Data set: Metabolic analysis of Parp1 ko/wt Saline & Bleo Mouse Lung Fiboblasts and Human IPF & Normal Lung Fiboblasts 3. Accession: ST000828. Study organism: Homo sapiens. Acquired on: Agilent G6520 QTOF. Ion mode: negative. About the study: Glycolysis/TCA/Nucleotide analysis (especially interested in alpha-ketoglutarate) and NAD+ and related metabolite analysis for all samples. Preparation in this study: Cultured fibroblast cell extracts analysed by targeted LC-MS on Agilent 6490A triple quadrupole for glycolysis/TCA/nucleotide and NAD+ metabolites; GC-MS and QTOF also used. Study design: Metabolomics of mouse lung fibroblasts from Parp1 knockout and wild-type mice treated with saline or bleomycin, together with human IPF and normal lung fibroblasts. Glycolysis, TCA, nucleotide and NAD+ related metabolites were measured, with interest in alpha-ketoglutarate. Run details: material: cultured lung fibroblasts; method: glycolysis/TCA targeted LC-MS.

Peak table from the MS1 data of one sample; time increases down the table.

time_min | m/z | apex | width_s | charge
29.52 | 176.987 | 9.9e2 | 61 | -
29.52 | 846.651 | 7.9e2 | 142 | -
29.54 | 725.994 | 7.2e2 | 10 | -
29.55 | 941.001 | 7.8e2 | 36 | -
29.55 | 621.321 | 7.7e2 | 12 | -
29.57 | 253.217 | 1.3e3 | 71 | -
29.57 | 174.957 | 8.7e2 | 7 | -
29.57 | 199.170 | 8.2e2 | 43 | -
29.59 | 256.237 | 3.3e3 | 16 | 1
29.59 | 261.059 | 3.2e3 | 9 | 1
29.60 | 710.968 | 7.5e2 | 54 | -
29.62 | 193.053 | 1.9e3 | 158 | -
29.62 | 227.201 | 1.5e3 | 120 | -
29.64 | 656.573 | 9.1e2 | 53 | -
29.65 | 210.929 | 1.7e3 | 18 | -
29.65 | 724.483 | 1.3e3 | 9 | -
29.67 | 325.017 | 8.7e2 | 15 | -
29.67 | 796.014 | 8.5e2 | 6 | -
29.67 | 736.479 | 7.7e2 | 9 | -
29.69 | 171.101 | 9.0e2 | 75 | -
29.69 | 258.919 | 8.9e2 | 27 | -
29.70 | 305.017 | 9.1e2 | 20 | -
29.74 | 736.980 | 8.2e2 | 24 | -
29.77 | 299.005 | 7.8e2 | 11 | -
29.79 | 173.957 | 8.9e2 | 69 | -
29.82 | 208.071 | 1.3e3 | 61 | -
29.82 | 121.033 | 9.4e2 | 49 | -
29.82 | 130.087 | 7.9e2 | 42 | -
29.84 | 248.042 | 1.3e3 | 106 | -
29.84 | 656.572 | 9.4e2 | 74 | -
29.85 | 253.217 | 1.2e3 | 53 | -
29.85 | 325.182 | 1.0e3 | 55 | -
29.87 | 173.002 | 1.4e3 | 15 | -
29.87 | 286.913 | 9.8e2 | 7 | -
29.89 | 284.265 | 1.2e3 | 21 | -
29.92 | 194.908 | 9.1e2 | 28 | -
29.94 | 210.929 | 1.8e3 | 20 | -
29.95 | 210.927 | 1.6e3 | 12 | -
29.97 | 305.022 | 9.2e2 | 27 | -
30.00 | 683.591 | 1.8e3 | 163 | -
30.00 | 299.001 | 9.7e2 | 28 | -
30.00 | 265.147 | 9.5e2 | 74 | -
30.04 | 723.977 | 1.1e3 | 96 | -
30.07 | 136.889 | 9.0e2 | 15 | -
30.09 | 263.053 | 1.1e3 | 11 | -
30.12 | 176.986 | 7.7e2 | 17 | -
30.12 | 325.015 | 7.6e2 | 43 | -
30.14 | 241.216 | 2.2e3 | 76 | -
30.17 | 423.090 | 8.7e2 | 46 | -
30.20 | 792.569 | 9.7e2 | 81 | -
30.20 | 1007.990 | 8.3e2 | 10 | -
30.22 | 286.911 | 8.9e2 | 26 | -
30.25 | 232.924 | 1.8e3 | 68 | -
30.29 | 311.168 | 2.0e3 | 53 | -
30.32 | 194.905 | 1.1e3 | 20 | -
30.32 | 286.913 | 8.4e2 | 19 | -
30.35 | 258.921 | 1.0e3 | 35 | -
30.35 | 279.232 | 8.0e2 | 36 | -
30.40 | 174.955 | 9.2e2 | 67 | -
30.40 | 129.091 | 7.7e2 | 44 | -
30.47 | 210.932 | 1.5e3 | 23 | -
30.47 | 603.958 | 7.8e2 | 96 | -
30.49 | 176.989 | 8.3e2 | 11 | -
30.50 | 605.997 | 1.7e3 | 32 | -
30.50 | 305.017 | 8.2e2 | 6 | -
30.50 | 709.940 | 7.4e2 | 82 | -
30.52 | 728.994 | 1.3e3 | 119 | -
30.52 | 173.006 | 1.0e3 | 12 | -
30.52 | 792.579 | 7.3e2 | 8 | -
30.54 | 176.986 | 1.1e3 | 12 | -
30.55 | 261.059 | 2.4e3 | 11 | -
30.55 | 281.247 | 1.8e3 | 361 | -
30.57 | 235.180 | 1.4e3 | 31 | -
30.60 | 150.936 | 8.5e2 | 60 | -
30.62 | 725.509 | 1.0e3 | 10 | -
30.62 | 136.891 | 9.0e2 | 18 | -
30.64 | 174.988 | 8.7e2 | 53 | -
30.69 | 208.070 | 1.3e3 | 15 | -
30.69 | 263.055 | 1.1e3 | 8 | -
30.70 | 176.985 | 8.6e2 | 14 | -
30.70 | 151.053 | 7.9e2 | 12 | -
30.75 | 685.603 | 1.8e3 | 167 | -
30.75 | 171.102 | 7.7e2 | 15 | -
30.79 | 269.246 | 8.0e2 | 53 | -
30.80 | 116.970 | 1.2e3 | 91 | -
30.80 | 152.935 | 9.2e2 | 35 | -
30.82 | 686.606 | 1.6e3 | 208 | -
30.82 | 339.024 | 7.4e2 | 11 | -
30.85 | 210.929 | 1.7e3 | 77 | -
30.87 | 325.018 | 8.5e2 | 20 | -
30.89 | 724.980 | 1.1e3 | 25 | -
30.92 | 792.561 | 8.0e2 | 6 | -
30.94 | 1008.002 | 1.0e3 | 51 | 1
30.95 | 258.920 | 7.8e2 | 32 | -
30.99 | 223.019 | 7.6e2 | 12 | -
31.02 | 176.987 | 9.2e2 | 36 | -
31.02 | 199.168 | 8.5e2 | 12 | -
31.04 | 725.499 | 1.1e3 | 28 | -
31.04 | 1034.990 | 1.0e3 | 77 | -
31.07 | 194.910 | 7.5e2 | 6 | -
31.10 | 299.004 | 7.8e2 | 23 | -
31.12 | 253.216 | 1.3e3 | 51 | -
31.12 | 248.042 | 1.3e3 | 27 | -
31.12 | 271.084 | 7.7e2 | 33 | -
31.12 | 174.989 | 7.5e2 | 14 | -
31.14 | 293.175 | 9.7e2 | 22 | -
31.14 | 286.911 | 8.7e2 | 63 | -
31.14 | 151.053 | 7.4e2 | 22 | -
31.17 | 724.984 | 9.9e2 | 57 | 1
31.17 | 269.245 | 8.6e2 | 35 | -
31.19 | 263.052 | 1.2e3 | 42 | -
31.19 | 357.930 | 7.9e2 | 74 | -
31.20 | 857.973 | 2.2e3 | 260 | -
31.22 | 227.201 | 1.3e3 | 30 | -
31.22 | 715.973 | 7.8e2 | 54 | -
31.25 | 736.483 | 7.3e2 | 48 | -
31.27 | 311.170 | 1.1e3 | 9 | -
31.27 | 130.087 | 7.6e2 | 52 | -
31.30 | 177.039 | 7.4e2 | 40 | -
31.34 | 656.573 | 7.3e2 | 39 | -
31.35 | 232.926 | 1.3e3 | 7 | -
31.35 | 345.088 | 7.9e2 | 52 | -
31.39 | 171.138 | 1.3e3 | 12 | -
31.39 | 174.989 | 8.4e2 | 11 | -
31.40 | 143.106 | 1.4e3 | 183 | -
31.42 | 792.570 | 8.7e2 | 63 | -
31.44 | 208.071 | 1.3e3 | 59 | -
31.44 | 293.178 | 9.1e2 | 41 | -
31.44 | 174.952 | 7.5e2 | 12 | -
31.49 | 249.974 | 9.5e2 | 19 | -
31.50 | 284.267 | 1.6e3 | 115 | -
31.52 | 192.958 | 7.6e2 | 39 | -
31.54 | 725.498 | 1.1e3 | 8 | -
31.55 | 193.055 | 1.7e3 | 12 | -
31.59 | 263.051 | 1.2e3 | 37 | -
31.60 | 248.044 | 9.9e2 | 20 | -
31.62 | 723.487 | 1.2e3 | 92 | -
31.64 | 999.014 | 7.7e2 | 18 | -
31.65 | 258.920 | 9.7e2 | 52 | -
31.67 | 235.179 | 1.2e3 | 64 | -
31.67 | 1010.024 | 7.8e2 | 38 | -
31.69 | 194.905 | 8.4e2 | 25 | -
31.70 | 223.020 | 8.1e2 | 38 | -
31.74 | 279.231 | 7.6e2 | 55 | -
31.79 | 227.202 | 1.3e3 | 27 | -
31.79 | 999.017 | 8.8e2 | 44 | -
31.80 | 151.051 | 9.2e2 | 22 | -
31.87 | 248.041 | 1.1e3 | 42 | -
31.90 | 136.891 | 8.6e2 | 55 | -
31.92 | 274.051 | 1.2e3 | 17 | -
31.94 | 693.970 | 1.2e3 | 88 | -
31.95 | 284.266 | 1.4e3 | 62 | -
31.95 | 177.035 | 7.4e2 | 12 | -
31.97 | 982.298 | 8.5e2 | 11 | -
31.99 | 121.033 | 1.1e3 | 49 | -
31.99 | 725.504 | 9.9e2 | 56 | -
31.99 | 269.245 | 7.7e2 | 21 | -
32.00 | 129.091 | 8.5e2 | 44 | -
32.02 | 173.006 | 9.0e2 | 8 | -
32.05 | 177.040 | 7.8e2 | 38 | -
32.07 | 723.981 | 7.9e2 | 54 | -
32.12 | 227.202 | 1.3e3 | 12 | -
32.12 | 284.269 | 1.2e3 | 10 | -
32.15 | 325.015 | 8.0e2 | 26 | -
32.20 | 210.930 | 1.5e3 | 88 | -
32.22 | 724.988 | 7.7e2 | 18 | -
32.25 | 325.021 | 7.7e2 | 10 | -
32.29 | 173.002 | 1.0e3 | 7 | -
32.32 | 176.044 | 1.6e3 | 243 | -
32.35 | 311.165 | 9.6e2 | 10 | -
32.37 | 711.472 | 9.4e2 | 24 | 1
32.37 | 305.013 | 7.3e2 | 15 | -
32.39 | 171.101 | 8.1e2 | 52 | -
32.40 | 248.043 | 1.2e3 | 21 | -
32.45 | 693.970 | 9.4e2 | 97 | -
32.47 | 298.999 | 8.1e2 | 26 | -
32.47 | 357.928 | 8.1e2 | 69 | -
32.49 | 194.909 | 8.8e2 | 16 | -
32.49 | 286.908 | 7.3e2 | 19 | -
32.55 | 303.233 | 7.9e2 | 32 | -
32.55 | 173.957 | 7.7e2 | 28 | -
32.62 | 171.136 | 1.6e3 | 44 | -
32.62 | 223.019 | 8.4e2 | 28 | -
32.65 | 258.920 | 8.6e2 | 33 | -
32.70 | 284.267 | 1.0e3 | 18 | -
32.72 | 263.052 | 1.2e3 | 37 | -
32.72 | 177.039 | 8.5e2 | 7 | -
32.72 | 417.070 | 8.1e2 | 9 | -
32.74 | 715.972 | 7.7e2 | 109 | -
32.79 | 279.230 | 8.5e2 | 20 | -
32.79 | 130.087 | 8.2e2 | 77 | -
32.84 | 994.028 | 8.4e2 | 208 | -
32.87 | 263.051 | 1.1e3 | 24 | -
32.89 | 274.051 | 1.1e3 | 32 | -
32.90 | 253.216 | 1.4e3 | 79 | -
32.92 | 171.138 | 1.2e3 | 8 | -
32.94 | 274.050 | 1.2e3 | 11 | -
32.95 | 177.040 | 9.2e2 | 13 | -
32.99 | 258.915 | 7.8e2 | 5 | -
33.02 | 173.005 | 8.7e2 | 18 | -
